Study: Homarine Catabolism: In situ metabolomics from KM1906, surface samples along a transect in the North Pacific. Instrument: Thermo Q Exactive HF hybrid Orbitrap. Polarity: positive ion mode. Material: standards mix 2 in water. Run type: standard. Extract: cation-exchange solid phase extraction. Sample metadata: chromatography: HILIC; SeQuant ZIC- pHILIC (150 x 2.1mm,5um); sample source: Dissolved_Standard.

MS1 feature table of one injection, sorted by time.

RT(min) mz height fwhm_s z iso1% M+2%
10.09 313.996 3.8e4 24 - - -
10.09 124.039 3.7e4 40 - - -
10.09 241.023 3.1e4 4 - - -
10.09 198.185 2.6e4 15 - - -
10.09 248.164 2.0e4 17 - - -
10.10 218.139 1.2e5 20 - - -
10.10 156.991 4.5e4 32 - - -
10.10 103.087 3.7e4 46 - - -
10.10 579.053 3.4e4 12 - - -
10.10 149.060 3.1e4 10 - - -
10.12 440.192 6.8e4 13 - - -
10.12 442.187 3.9e4 11 - - -
10.12 230.102 3.3e4 12 - - -
10.12 82.053 2.9e4 47 - - -
10.12 186.185 2.2e4 34 - - -
10.13 137.984 5.8e4 23 - - -
10.13 105.045 3.2e4 26 - - -
10.13 148.034 3.0e4 15 - - -
10.13 166.064 2.0e4 12 - - -
10.15 202.922 5.0e4 16 - - -
10.15 105.043 4.9e4 18 - - -
10.15 300.885 4.4e4 17 - - -
10.15 322.910 3.5e4 15 - - -
10.15 344.076 2.9e4 39 - - -
10.15 188.027 2.6e4 14 - - -
10.15 385.129 2.3e4 18 - - -
10.15 122.097 2.3e4 6 - - -
10.16 278.903 1.0e5 19 - - -
10.16 230.108 8.3e4 14 - - -
10.16 144.927 7.6e4 18 - - -
10.16 240.918 3.6e4 16 - - -
10.16 122.006 3.1e4 27 - - -
10.16 226.035 2.9e4 13 - - -
10.16 124.044 2.3e4 6 - - -
10.16 180.982 2.1e4 6 - - -
10.16 210.930 2.1e4 10 - - -
10.18 168.946 6.2e4 17 - - -
10.18 140.959 5.4e4 20 - - -
10.18 356.881 4.7e4 20 - - -
10.18 203.956 4.0e4 14 - - -
10.18 492.324 3.3e4 13 - - -
10.18 175.119 2.8e4 18 - - -
10.18 183.160 2.7e4 23 - - -
10.19 218.936 7.6e4 18 - - -
10.19 234.918 5.0e4 17 - - -
10.19 107.967 2.6e4 19 - - -
10.19 478.865 2.5e4 12 - - -
10.19 208.127 2.1e4 24 - - -
10.19 256.059 2.0e4 15 - - -
10.21 378.863 2.4e4 8 - - -
10.21 105.034 2.1e4 7 - - -
10.22 174.039 7.4e4 26 - - -
10.22 212.033 4.0e4 18 - - -
10.24 78.956 3.1e4 20 - - -
10.25 294.952 6.7e4 20 - - -
10.25 162.929 4.6e4 18 - - -
10.25 96.958 3.8e4 23 - - -
10.25 208.934 3.7e4 17 - - -
10.25 382.877 2.7e4 13 - - -
10.25 474.894 2.6e4 22 - - -
10.25 230.916 2.3e4 14 - - -
10.25 420.332 2.0e4 4 - - -
10.25 192.009 2.0e4 6 - - -
10.27 134.019 1.4e5 11 - - -
10.27 400.887 8.5e4 16 - - -
10.27 218.063 5.6e4 31 - - -
10.27 174.011 5.2e4 12 - - -
10.27 335.978 3.1e4 19 - - -
10.27 399.891 3.0e4 11 - - -
10.27 345.107 2.4e4 6 - - -
10.28 209.021 2.7e4 8 - - -
10.28 303.137 2.4e4 13 - - -
10.30 355.368 3.8e4 11 - - -
10.32 130.086 7.3e4 10 - - -
10.32 334.150 6.2e4 13 - - -
10.32 311.009 5.9e4 18 - - -
10.32 235.080 4.9e4 53 - - -
10.32 150.077 4.0e4 9 - - -
10.32 190.126 2.5e4 11 - - -
10.32 177.069 2.3e4 16 - - -
10.32 284.099 2.0e4 10 - - -
10.33 112.076 2.6e4 20 - - -
10.33 382.046 2.3e4 7 - - -
10.35 250.051 7.2e4 31 - - -
10.35 385.093 5.5e4 12 - - -
10.35 168.032 4.1e4 15 - - -
10.35 327.011 2.9e4 12 - - -
10.36 204.053 1.5e5 65 - - -
10.36 475.081 1.3e5 14 1 22 -
10.36 306.118 1.2e5 15 - - -
10.36 131.082 6.9e4 17 - - -
10.36 91.055 6.5e4 80 - - -
10.36 324.077 6.3e4 21 - - -
10.36 311.074 6.0e4 13 - - -
10.36 460.123 4.4e4 11 - - -
10.36 673.204 3.8e4 17 - - -
10.36 73.077 3.8e4 5 - - -
10.36 293.124 3.7e4 12 - - -
10.36 178.986 3.6e4 96 - - -
10.36 290.048 3.6e4 19 - - -
